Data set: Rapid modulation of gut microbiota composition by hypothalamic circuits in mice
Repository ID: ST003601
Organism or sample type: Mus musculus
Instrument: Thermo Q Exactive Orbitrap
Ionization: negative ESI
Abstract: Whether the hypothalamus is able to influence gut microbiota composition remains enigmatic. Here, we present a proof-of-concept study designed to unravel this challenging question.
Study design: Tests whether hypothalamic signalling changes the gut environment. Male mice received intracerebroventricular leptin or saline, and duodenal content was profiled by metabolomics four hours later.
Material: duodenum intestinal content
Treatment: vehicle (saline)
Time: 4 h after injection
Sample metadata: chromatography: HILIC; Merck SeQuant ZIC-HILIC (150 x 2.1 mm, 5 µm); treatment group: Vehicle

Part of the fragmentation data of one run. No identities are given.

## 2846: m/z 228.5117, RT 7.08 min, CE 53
79.9578:999 68.9959:869 112.9871:237 119.0515:155 121.0310:115 189.0572:103 143.0516:96 91.9921:91 130.0438:63 182.9896:62 131.0515:60 106.0436:55 145.0671:46 107.0517:23

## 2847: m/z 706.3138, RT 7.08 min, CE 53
79.9577:999 514.2849:767 80.9657:156 106.9822:117 91.9929:51 124.0087:41 93.9740:27

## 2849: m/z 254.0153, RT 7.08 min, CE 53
61.9883:999 91.9937:111 91.9877:72 186.0529:36 195.1845:35

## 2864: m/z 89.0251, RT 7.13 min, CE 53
89.0251:999 71.0141:36 87.0093:23 51.8599:12 68.7906:12

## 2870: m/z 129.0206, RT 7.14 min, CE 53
84.9435:999 67.0191:469 109.0679:209 81.8375:174 80.5618:169 68.7264:168 114.6866:164

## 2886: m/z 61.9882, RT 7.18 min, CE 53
61.9883:999

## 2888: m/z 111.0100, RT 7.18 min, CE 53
83.0144:999 55.0188:416 111.0105:199 91.9913:145

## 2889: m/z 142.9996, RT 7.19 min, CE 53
142.9994:999 53.0032:507 91.9911:404 124.9893:279

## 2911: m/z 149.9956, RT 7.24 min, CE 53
149.9958:999 106.0061:660 86.9145:245 79.0803:240 84.9151:228

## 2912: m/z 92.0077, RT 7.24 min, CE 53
80.6450:999 83.4816:945 86.7071:895 56.3791:767 76.3758:749 51.8777:696 52.2073:667 56.2272:639

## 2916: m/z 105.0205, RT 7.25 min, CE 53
105.0205:999 75.0090:250 72.9933:184 59.0137:181 91.9903:95 52.9912:76

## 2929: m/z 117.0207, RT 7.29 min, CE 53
73.0297:999 117.0207:230 99.0097:93 91.9922:68 99.9269:44 90.0109:30 51.9697:21

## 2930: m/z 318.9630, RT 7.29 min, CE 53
82.9466:999 91.9898:308 126.9372:247 154.0230:141 224.0752:126

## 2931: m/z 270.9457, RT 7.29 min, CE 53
78.9193:999

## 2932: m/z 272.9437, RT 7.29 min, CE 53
80.9173:999

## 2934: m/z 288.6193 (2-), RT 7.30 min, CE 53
96.9611:999 79.9577:768 288.6205:142 480.2808:130 80.9656:101 106.9819:64 91.9905:32 124.0085:21 195.0894:20

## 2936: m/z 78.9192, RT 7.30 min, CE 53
78.9193:999

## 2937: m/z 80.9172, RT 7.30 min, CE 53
80.9173:999 80.9656:36

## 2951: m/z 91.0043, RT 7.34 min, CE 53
76.1452:999 71.5797:987 71.9731:922 68.4639:802

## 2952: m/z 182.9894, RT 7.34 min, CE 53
68.9959:999 112.9871:280

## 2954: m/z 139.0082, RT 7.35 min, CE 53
80.9656:999

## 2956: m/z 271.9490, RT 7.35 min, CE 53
78.9193:999 80.9173:32

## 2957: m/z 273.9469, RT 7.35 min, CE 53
80.9173:999 78.9193:22

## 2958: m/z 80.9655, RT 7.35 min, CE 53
80.9173:999 80.9656:111

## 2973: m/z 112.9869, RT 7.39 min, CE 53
68.9959:999 112.9873:36

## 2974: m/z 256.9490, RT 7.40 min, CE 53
80.9173:999 87.0096:146 175.0260:58 91.9901:57 59.0139:36 115.0050:34 248.8819:26 193.7752:25 207.8529:23

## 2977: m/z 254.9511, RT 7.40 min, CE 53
78.9193:999 80.9174:578 61.9884:452 87.0094:156 175.0260:60 91.9934:46 71.0142:41 91.9885:39 115.0050:34 59.0138:32 82.0427:22 131.9505:22

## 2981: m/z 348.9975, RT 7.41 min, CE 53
80.9173:999 80.9657:66 296.7200:22

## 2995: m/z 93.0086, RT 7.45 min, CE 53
65.0145:999 93.0103:997 64.0069:344

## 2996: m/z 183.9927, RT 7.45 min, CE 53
68.9958:999 69.9992:410 113.9904:206 91.9911:199 112.9871:100 93.1283:40

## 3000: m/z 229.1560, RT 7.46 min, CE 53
68.9958:999 112.9871:300 182.9897:92

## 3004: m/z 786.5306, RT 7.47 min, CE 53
78.9595:999 283.2645:104 786.5314:103 91.9914:94 152.9974:61 279.2336:34

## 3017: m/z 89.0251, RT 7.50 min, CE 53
89.0252:999 71.0141:26 87.0094:25 76.9021:10 56.9697:9 57.9504:9

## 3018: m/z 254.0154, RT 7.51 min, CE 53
61.9883:999

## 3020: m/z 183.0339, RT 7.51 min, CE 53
68.9958:999 112.9871:300 80.9656:143

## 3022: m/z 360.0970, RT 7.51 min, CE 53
80.9656:999 91.9902:32 325.2462:29 202.1568:27 72.0725:21

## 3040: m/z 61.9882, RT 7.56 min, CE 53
61.9883:999

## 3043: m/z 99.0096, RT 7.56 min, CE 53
71.0139:999 91.9915:241 71.0108:158 69.0608:156

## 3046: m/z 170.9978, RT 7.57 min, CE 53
96.9611:999 170.9981:190 79.9577:158 91.9904:135 59.0137:101 138.8924:30

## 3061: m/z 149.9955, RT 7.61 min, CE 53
91.9917:999 149.9962:767 106.0059:666 130.9328:457 137.8885:437 74.0857:394 57.0558:378

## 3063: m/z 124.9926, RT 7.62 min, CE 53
79.9578:999 124.9928:380 94.9818:143 106.9821:48 96.9612:22

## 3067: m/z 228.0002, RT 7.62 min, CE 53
91.9909:999 211.0608:613 134.9911:539 58.0029:514 79.0029:478

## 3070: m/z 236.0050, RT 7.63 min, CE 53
61.9884:999 91.9910:86 112.0881:34 54.0475:33

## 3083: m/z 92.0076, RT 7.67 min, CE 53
78.5987:999 67.1937:996 76.7259:956 68.5477:798 54.0322:771

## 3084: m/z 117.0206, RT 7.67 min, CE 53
73.0297:999 117.0208:196 91.9907:96 99.0097:91

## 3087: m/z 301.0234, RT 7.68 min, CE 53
79.9577:999 124.9928:414 94.9817:210 106.9823:50 91.9932:31

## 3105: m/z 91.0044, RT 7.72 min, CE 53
83.5855:999 56.8510:859

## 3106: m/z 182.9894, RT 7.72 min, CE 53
68.9958:999 112.9870:254

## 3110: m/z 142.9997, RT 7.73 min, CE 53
91.9899:999 142.9999:888 79.0935:477 106.0006:403 66.9056:390

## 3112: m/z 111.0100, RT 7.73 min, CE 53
83.0145:999 91.9904:606 111.0102:602 55.0187:500

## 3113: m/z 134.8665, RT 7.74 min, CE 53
134.8668:999 92.0263:228 89.0251:123 65.0146:73 133.0377:43 99.0408:41 131.0364:39

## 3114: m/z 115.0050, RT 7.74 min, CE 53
87.0094:999 71.0143:228 86.6710:125 68.0989:115

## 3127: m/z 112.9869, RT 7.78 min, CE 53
68.9959:999 112.9872:35

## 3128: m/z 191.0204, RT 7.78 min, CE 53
71.0142:999 91.9933:811 91.9883:660 112.9891:577 59.0138:490 56.0266:349 54.0590:321

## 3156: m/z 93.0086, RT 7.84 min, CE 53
93.0105:999 65.0146:478 91.0238:419 64.0068:385 55.0649:321

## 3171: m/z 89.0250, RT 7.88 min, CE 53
89.0252:999 87.0096:28 71.0140:27 69.8781:11

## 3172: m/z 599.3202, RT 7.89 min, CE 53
78.9594:999 599.3212:136 283.2660:118 91.9932:106 152.9972:97 438.0153:47 279.2675:43 288.7800:40 65.0373:36

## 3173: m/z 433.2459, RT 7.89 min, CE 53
433.2460:999 116.0730:638 73.0409:562 154.0764:121 91.9897:116 78.9594:97 127.0888:97 242.1210:58 251.0401:52 136.8654:44

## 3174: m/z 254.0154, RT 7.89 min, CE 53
61.9883:999

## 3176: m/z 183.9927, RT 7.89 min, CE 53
68.9958:999 69.9992:491 113.9903:183 112.9869:95 91.9915:76 161.0997:58 55.9058:51

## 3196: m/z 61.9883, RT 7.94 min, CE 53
61.9884:999

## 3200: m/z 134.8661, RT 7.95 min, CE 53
134.8669:999 92.0262:249 89.0251:188 65.0145:134 66.0098:81 130.9080:41 50.0117:38 50.0093:32

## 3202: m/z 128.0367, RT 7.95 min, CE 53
128.0367:999 81.9070:191 54.9674:188 60.9516:184

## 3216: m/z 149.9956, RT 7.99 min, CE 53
149.9956:999 106.0058:328 68.1833:211 118.3368:204 63.9475:174 55.6532:168

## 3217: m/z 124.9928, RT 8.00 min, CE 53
80.9656:999 79.9576:25

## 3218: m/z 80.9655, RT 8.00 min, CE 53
80.9656:999 80.9171:52

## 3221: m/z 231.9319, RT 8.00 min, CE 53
99.9269:999 91.9926:559 106.9391:174 54.0544:118

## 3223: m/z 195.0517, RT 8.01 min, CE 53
59.0139:999 71.0143:436 179.8593:427 54.0623:394 71.0856:365 69.1023:341

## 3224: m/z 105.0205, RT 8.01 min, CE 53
105.0209:999 59.0138:441 72.9934:384 75.0090:236 54.9581:99

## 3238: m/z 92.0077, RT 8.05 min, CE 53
79.6712:999 50.6396:974 61.4685:954 53.5103:938

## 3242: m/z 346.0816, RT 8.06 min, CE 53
80.9655:999 91.9899:66 64.0680:59 307.8906:54 217.9568:52 101.0164:46

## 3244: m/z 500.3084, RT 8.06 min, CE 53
500.3076:999 91.9933:936 130.0887:500 185.1671:449 242.1877:419 91.9872:258 186.1263:251 129.1048:235 457.7278:176 173.1946:171 305.6787:170 389.8495:166 451.6666:164 201.7728:151

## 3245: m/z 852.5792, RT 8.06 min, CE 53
78.9594:999 852.5804:399 792.5588:229 281.2479:136 289.8071:79 171.7916:68

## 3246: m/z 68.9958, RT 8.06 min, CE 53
51.7315:999 53.0486:897

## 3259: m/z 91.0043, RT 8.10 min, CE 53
59.8813:999

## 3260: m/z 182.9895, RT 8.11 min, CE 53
68.9958:999 112.9870:248

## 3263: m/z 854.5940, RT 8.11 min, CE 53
78.9595:999 854.5988:519 283.2650:165 794.5753:162 773.8683:57 744.4820:56 83.9568:51 77.0154:42

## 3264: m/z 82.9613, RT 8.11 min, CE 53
82.9615:999 60.3988:42 50.5195:35 55.1693:32

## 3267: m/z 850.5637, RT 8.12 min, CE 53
78.9593:999 850.5669:473 91.9933:459 790.5383:156 91.9871:145 255.2348:114 780.2238:106 408.3142:83 385.8415:68

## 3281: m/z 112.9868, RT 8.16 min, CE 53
68.9958:999 112.9871:31

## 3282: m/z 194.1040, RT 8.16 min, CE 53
91.9894:999 91.9957:297 163.1171:200 77.0283:147

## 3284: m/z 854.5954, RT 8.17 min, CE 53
78.9595:999 795.5776:314 91.9916:204 283.2651:161 277.9563:89 284.2674:85 274.2883:73 304.0919:73 361.1710:72 258.8943:70

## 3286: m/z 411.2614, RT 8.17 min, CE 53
91.9931:999 411.2603:937 91.9879:664 289.9952:485 66.0349:449 85.1103:433 50.9573:344

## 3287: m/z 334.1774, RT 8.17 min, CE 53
73.0410:999 91.9892:418 189.1938:388 304.1019:372 56.0878:284

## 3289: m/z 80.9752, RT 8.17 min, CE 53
63.9625:999

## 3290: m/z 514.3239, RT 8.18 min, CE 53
79.9578:999 91.9939:149 186.1259:135 130.0883:128 91.9879:124 199.1825:118 80.9655:105 256.2025:76 124.0077:68 367.9718:65 453.2102:63 490.7055:62 76.8950:56

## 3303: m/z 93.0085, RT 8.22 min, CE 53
52.8513:999

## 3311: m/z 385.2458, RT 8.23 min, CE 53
91.9894:999 91.9955:330 385.2456:310 88.0409:260 116.0739:189 133.1072:179 131.8222:167

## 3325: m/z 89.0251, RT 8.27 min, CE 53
89.0252:999 71.0140:44 54.4057:17

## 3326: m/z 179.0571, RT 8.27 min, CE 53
59.0137:999 71.0140:654 84.9910:424 91.9909:378 116.9818:308

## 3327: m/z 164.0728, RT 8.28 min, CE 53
147.0465:999 164.0726:697 72.0093:409 91.9922:279
